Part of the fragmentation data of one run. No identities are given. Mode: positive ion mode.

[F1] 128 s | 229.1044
229.1049 (100), 130.0869 (15), 86.0973 (11), 116.0713 (8), 211.1462 (5), 171.0295 (5), 183.1933 (5), 80.9218 (5)

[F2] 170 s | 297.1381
173.0964 (100), 177.0908 (98), 279.0840 (95), 191.0703 (85), 215.1073 (82), 279.1266 (81), 205.0865 (76), 219.0667 (75), 159.0807 (74), 237.0764 (73), 163.0759 (70), 191.1073 (68), 149.0602 (66), 233.1185 (65), 135.0807 (65), 233.0821 (64), 113.0601 (61), 261.1132 (60)

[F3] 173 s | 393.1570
216.0883 (100), 300.1094 (95), 240.0881 (43), 375.1127 (16), 230.1039 (11), 204.0880 (8), 268.0825 (7), 361.1354 (7), 246.0985 (6), 272.1132 (5), 375.1581 (5), 199.0875 (5), 258.1011 (4), 343.1228 (4), 333.1338 (3)

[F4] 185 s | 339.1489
321.0998 (100), 321.1420 (84), 233.0794 (73), 219.0636 (68), 303.1244 (66), 173.0970 (64), 307.1294 (59), 201.0907 (57), 219.0999 (57), 231.1024 (53), 187.0763 (52), 322.1297 (51), 215.1074 (50), 236.1288 (49), 233.1184 (48), 215.0712 (47), 159.0809 (47), 261.1135 (46)

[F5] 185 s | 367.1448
367.1416 (100), 164.0706 (39), 335.1239 (34), 349.1331 (33), 335.0847 (23), 201.0917 (21), 215.1074 (19), 268.1553 (19), 321.0999 (18), 173.0966 (18), 244.1339 (18), 303.1250 (17), 349.0927 (17), 243.1033 (16), 275.0993 (16), 137.0604 (15), 317.1122 (15), 271.0979 (15)

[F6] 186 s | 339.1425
339.1419 (100), 321.1399 (28), 321.1022 (28), 173.0962 (20), 307.1306 (20), 187.0759 (17), 275.0931 (17), 293.1027 (17), 261.1147 (16), 303.1248 (16), 322.1328 (16), 187.1126 (16), 257.1180 (16), 215.1074 (16), 201.0917 (15), 159.0811 (15), 215.0709 (15), 275.1296 (15)

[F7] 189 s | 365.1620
330.2181 (100), 348.2286 (99), 211.0755 (57), 365.1645 (52), 229.0862 (52), 241.1224 (38), 243.1016 (36), 227.1062 (34), 150.0553 (34), 253.0867 (33), 329.1390 (31), 331.2033 (31), 287.1288 (29), 213.0919 (29), 269.1190 (28), 347.1169 (27), 231.1010 (27), 223.1116 (27)

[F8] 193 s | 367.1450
349.1327 (100), 335.1254 (57), 289.1094 (56), 331.1191 (56), 303.1252 (56), 243.1016 (55), 317.1141 (53), 257.1181 (44), 271.0992 (44), 215.1056 (43), 201.0912 (43), 261.1138 (42), 229.0868 (40), 285.1126 (39), 349.0952 (38), 161.0968 (38), 187.1123 (36), 105.0705 (36)

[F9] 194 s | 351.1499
351.1463 (100), 319.1286 (28), 333.1408 (26), 287.1288 (24), 333.0959 (21), 259.1036 (21), 273.1145 (20), 315.1246 (20), 301.1180 (19), 136.0759 (17), 305.1401 (17), 245.1186 (17), 319.0902 (16), 231.1032 (16), 213.0916 (15), 291.1303 (15), 227.1075 (15), 199.0761 (15)

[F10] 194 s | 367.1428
367.1387 (100), 349.1311 (47), 335.1215 (38), 243.1015 (37), 303.1245 (33), 201.0910 (30), 229.0861 (29), 271.0992 (28), 289.1099 (27), 257.1165 (26), 173.0960 (26), 187.0759 (24), 331.1208 (24), 215.1075 (24), 261.1143 (23), 317.1134 (23), 289.0721 (23), 95.0500 (22)

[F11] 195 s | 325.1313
325.1266 (100), 307.1186 (49), 219.1019 (49), 261.1130 (42), 247.0959 (34), 173.0965 (33), 289.1081 (32), 215.1066 (32), 163.0759 (32), 265.1045 (30), 243.1018 (29), 175.0758 (28), 233.1169 (27), 133.0859 (27), 205.0856 (27), 201.0914 (27), 229.0858 (27), 279.1229 (26)

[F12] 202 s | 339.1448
339.1429 (100), 321.1348 (56), 215.1074 (47), 243.1015 (39), 275.1289 (35), 201.0916 (35), 173.0964 (34), 187.1118 (32), 303.1232 (31), 279.1251 (31), 229.1214 (29), 233.1162 (29), 261.1116 (28), 233.0810 (26), 219.0999 (26), 257.1178 (26), 205.0855 (25), 261.0749 (24)

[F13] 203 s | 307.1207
307.1197 (100), 289.1110 (52), 261.1109 (37), 275.1037 (34), 201.0912 (34), 247.0979 (31), 215.1058 (29), 243.0992 (28), 289.1462 (28), 173.0962 (26), 229.0836 (24), 243.1376 (24), 275.1353 (23), 187.1116 (23), 289.0730 (22), 219.1003 (22), 159.0810 (22), 229.1197 (22)

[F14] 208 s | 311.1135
311.1114 (100), 293.1387 (63), 247.1338 (47), 233.1171 (46), 233.0805 (43), 191.0701 (42), 177.0911 (41), 187.1121 (41), 205.0862 (40), 215.1070 (38), 163.0756 (36), 219.1012 (36), 191.1069 (35), 275.1279 (33), 187.0759 (33), 205.1220 (33), 247.0959 (33), 135.0806 (31)

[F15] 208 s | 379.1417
379.1404 (100), 361.1281 (34), 301.1103 (26), 361.1705 (26), 241.1225 (26), 319.1211 (25), 213.0906 (23), 255.1385 (23), 315.1605 (22), 269.1194 (21), 273.1143 (21), 287.1299 (21), 347.1194 (21), 343.1211 (21), 343.1523 (20), 227.1074 (20), 333.1346 (20), 199.1123 (20)

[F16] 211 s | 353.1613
353.1570 (100), 335.1495 (51), 215.1066 (38), 289.1440 (37), 317.1393 (36), 229.1227 (36), 275.0938 (31), 335.1123 (31), 257.1172 (31), 275.1291 (31), 247.0965 (29), 187.1119 (28), 173.0964 (28), 233.0799 (27), 293.1018 (27), 161.0963 (26), 243.1017 (26), 271.1334 (26)

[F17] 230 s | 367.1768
367.1822 (100), 215.1071 (51), 243.1018 (48), 289.1085 (46), 303.1600 (44), 203.1074 (43), 229.1218 (43), 173.0965 (43), 261.1131 (43), 187.1119 (42), 349.1659 (41), 331.1546 (39), 289.1450 (39), 321.1345 (38), 243.1379 (37), 271.1324 (37), 229.0860 (37), 247.0958 (37)

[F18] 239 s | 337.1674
337.1653 (100), 319.1546 (74), 259.1336 (66), 259.0974 (56), 245.1173 (55), 145.0284 (50), 217.1229 (50), 277.1086 (50), 217.0864 (46), 203.1072 (46), 231.1016 (46), 189.0912 (45), 231.1380 (44), 149.0599 (43), 173.0965 (42), 305.1036 (41), 199.1118 (41), 287.1284 (41)

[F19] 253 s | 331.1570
331.1541 (100), 313.1446 (34), 271.1340 (28), 285.1489 (24), 313.1803 (21), 225.1284 (21), 271.0986 (20), 313.1086 (18), 243.1379 (18), 211.1125 (18), 253.1253 (17), 229.1206 (16), 185.0963 (16), 267.1392 (15), 133.1016 (15), 243.1021 (15), 119.0859 (14), 227.1077 (14)

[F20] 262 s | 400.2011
351.1449 (100), 305.1390 (94), 365.1600 (87), 333.1340 (72), 245.1178 (62), 287.1286 (60), 323.1497 (59), 231.1020 (51), 273.1132 (51), 291.1235 (51), 383.1745 (47), 203.1070 (43), 365.1974 (42), 227.1076 (41), 259.1340 (38), 351.1064 (38), 319.1184 (38), 337.1654 (37)

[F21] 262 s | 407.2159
407.2156 (100), 389.2008 (99), 329.1386 (87), 119.0861 (73), 375.1846 (71), 329.1758 (70), 241.1225 (68), 133.1016 (68), 269.1183 (68), 283.1340 (66), 357.1331 (64), 135.0807 (64), 315.1603 (62), 173.0964 (60), 315.1234 (59), 311.1649 (59), 375.1452 (59), 157.1011 (59)

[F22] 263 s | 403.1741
403.1742 (100), 371.1506 (36), 343.1545 (29), 385.2068 (25), 385.1617 (22), 95.0862 (21), 135.0804 (20), 325.1447 (18), 145.1017 (18), 107.0863 (18), 357.1695 (18), 297.1498 (17), 119.0860 (17), 283.1339 (17), 133.1017 (17), 173.0959 (17), 339.1953 (16), 343.1926 (16)

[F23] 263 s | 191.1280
191.1262 (100), 106.0373 (29), 105.0340 (22), 117.0550 (4), 113.0795 (1), 112.0761 (1), 103.0395 (1)

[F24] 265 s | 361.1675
361.1642 (100), 343.1548 (33), 283.1340 (32), 241.1233 (30), 301.1450 (28), 343.1914 (27), 329.1392 (26), 255.1385 (25), 315.1597 (21), 269.1180 (20), 297.1490 (19), 199.1114 (19), 241.0861 (19), 213.0921 (19), 107.0860 (18), 119.0860 (18), 135.0809 (18), 213.1279 (17)

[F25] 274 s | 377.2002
377.1970 (100), 359.1864 (54), 299.1648 (52), 327.1601 (44), 345.1703 (43), 299.1282 (42), 257.1177 (39), 345.1381 (34), 215.1070 (33), 317.1393 (32), 285.1494 (32), 239.1080 (31), 257.1545 (31), 317.1757 (31), 303.1602 (29), 239.1439 (29), 285.1129 (28), 271.1337 (28)

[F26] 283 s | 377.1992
377.1960 (100), 345.1711 (79), 359.1857 (60), 299.1649 (59), 345.1337 (48), 211.1128 (47), 285.1128 (44), 285.1495 (43), 257.1533 (43), 119.0858 (43), 267.1386 (42), 257.1185 (42), 327.1591 (42), 145.1019 (41), 317.1761 (41), 281.1542 (40), 239.1439 (39), 271.1337 (37)

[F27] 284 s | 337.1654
305.1389 (100), 217.1227 (85), 259.1325 (85), 337.1635 (83), 245.1172 (81), 199.1121 (71), 277.1442 (63), 203.1070 (63), 161.0965 (58), 189.0914 (52), 287.1286 (51), 231.1382 (47), 185.0969 (47), 231.1013 (46), 227.1065 (45), 157.1015 (45), 147.1170 (44), 171.1165 (44)

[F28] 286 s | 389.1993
389.1949 (100), 357.1740 (25), 371.1890 (22), 371.2193 (22), 311.1652 (21), 329.1760 (20), 161.0966 (20), 133.1013 (19), 269.1176 (18), 107.0860 (18), 135.0805 (17), 227.1069 (17), 283.1335 (17), 329.1396 (16), 95.0860 (16), 199.1123 (16), 297.1489 (15), 339.1595 (15)

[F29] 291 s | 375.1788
375.1794 (100), 297.1488 (38), 315.1595 (30), 357.1713 (30), 343.1544 (28), 357.2033 (26), 270.1844 (26), 283.1336 (25), 255.1381 (25), 227.1435 (23), 241.1231 (23), 107.0861 (22), 119.0860 (22), 269.1530 (21), 145.1012 (19), 227.1075 (19), 135.0804 (19), 199.1117 (18)

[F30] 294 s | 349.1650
349.1638 (100), 331.1911 (52), 257.1179 (52), 271.1681 (51), 289.1444 (48), 271.1339 (47), 317.1392 (44), 107.0859 (41), 229.1225 (40), 95.0862 (40), 145.1013 (37), 211.1126 (37), 187.1117 (36), 285.1848 (35), 215.1061 (35), 317.1754 (34), 201.1279 (32), 119.0858 (32)

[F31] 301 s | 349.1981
349.2009 (100), 331.1909 (63), 317.1388 (62), 257.1169 (61), 289.1441 (60), 229.1230 (59), 317.1759 (53), 271.1688 (53), 211.1131 (48), 187.1121 (45), 271.1339 (45), 95.0863 (42), 119.0860 (42), 215.1071 (41), 243.1380 (39), 173.0966 (39), 289.1808 (39), 133.1014 (37)

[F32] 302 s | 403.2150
403.2117 (100), 371.1886 (37), 119.0861 (30), 95.0861 (29), 343.1922 (28), 311.1660 (26), 121.1019 (25), 385.1992 (25), 107.0861 (24), 135.0809 (24), 149.0963 (23), 371.1481 (23), 159.1174 (23), 109.1019 (22), 325.1805 (22), 161.0968 (22), 173.0968 (21), 189.0918 (21)

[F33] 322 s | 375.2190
375.2153 (100), 315.1591 (17), 343.1882 (15), 109.1018 (15), 343.1545 (15), 357.2063 (14), 107.0861 (13), 119.0859 (13), 95.0862 (12), 297.1856 (12), 123.0810 (11), 149.0964 (11), 297.1496 (11), 121.1015 (11), 157.1015 (11), 171.1174 (11), 145.1020 (11), 135.0808 (11)

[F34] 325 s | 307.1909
307.1895 (100), 215.1070 (42), 247.1328 (39), 159.1171 (36), 187.1122 (35), 95.0863 (33), 233.1178 (33), 173.0963 (32), 275.1633 (28), 275.1292 (28), 107.0859 (27), 119.0859 (27), 215.1429 (26), 145.1019 (26), 81.0706 (25), 159.0813 (25), 229.1230 (25), 121.1011 (24)

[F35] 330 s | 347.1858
347.1844 (100), 287.1649 (40), 269.1544 (37), 329.2120 (29), 227.1431 (28), 315.1594 (27), 255.1384 (25), 157.1016 (23), 329.1745 (23), 273.1486 (23), 241.1596 (22), 241.1224 (22), 149.0963 (22), 171.1172 (22), 315.1949 (21), 297.1850 (19), 269.1902 (19), 315.1233 (19)

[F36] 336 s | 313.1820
313.1800 (100), 109.1018 (26), 123.0445 (26), 281.1316 (25), 81.0707 (25), 95.0861 (24), 137.0964 (24), 253.1233 (24), 119.0860 (23), 239.1076 (22), 114.0920 (22), 295.1700 (20), 175.1488 (19), 253.1594 (19), 225.1276 (19), 135.1172 (18), 121.1015 (17), 298.1574 (17)

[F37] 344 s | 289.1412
289.1385 (100), 229.1227 (13), 169.1011 (12), 257.1176 (11), 271.1701 (9), 95.0861 (9), 215.1435 (8), 257.1541 (8), 173.1331 (8), 215.1074 (8), 81.0706 (8), 173.0968 (8), 159.1172 (7), 201.1278 (7), 119.0861 (7), 109.1018 (7), 133.1016 (7), 145.1018 (7)

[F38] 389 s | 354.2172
318.2406 (100), 354.2173 (26), 178.1206 (14), 192.0996 (5)

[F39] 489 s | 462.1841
334.2719 (100), 320.2563 (75), 312.2899 (19), 280.2637 (13)

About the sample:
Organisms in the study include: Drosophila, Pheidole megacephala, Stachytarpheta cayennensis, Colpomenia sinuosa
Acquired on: Q Exactive
Latitude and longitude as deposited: 21.63 N, 158.05 W
Extract: methanol (100%)
Material: seawater dissolved organic matter
Method: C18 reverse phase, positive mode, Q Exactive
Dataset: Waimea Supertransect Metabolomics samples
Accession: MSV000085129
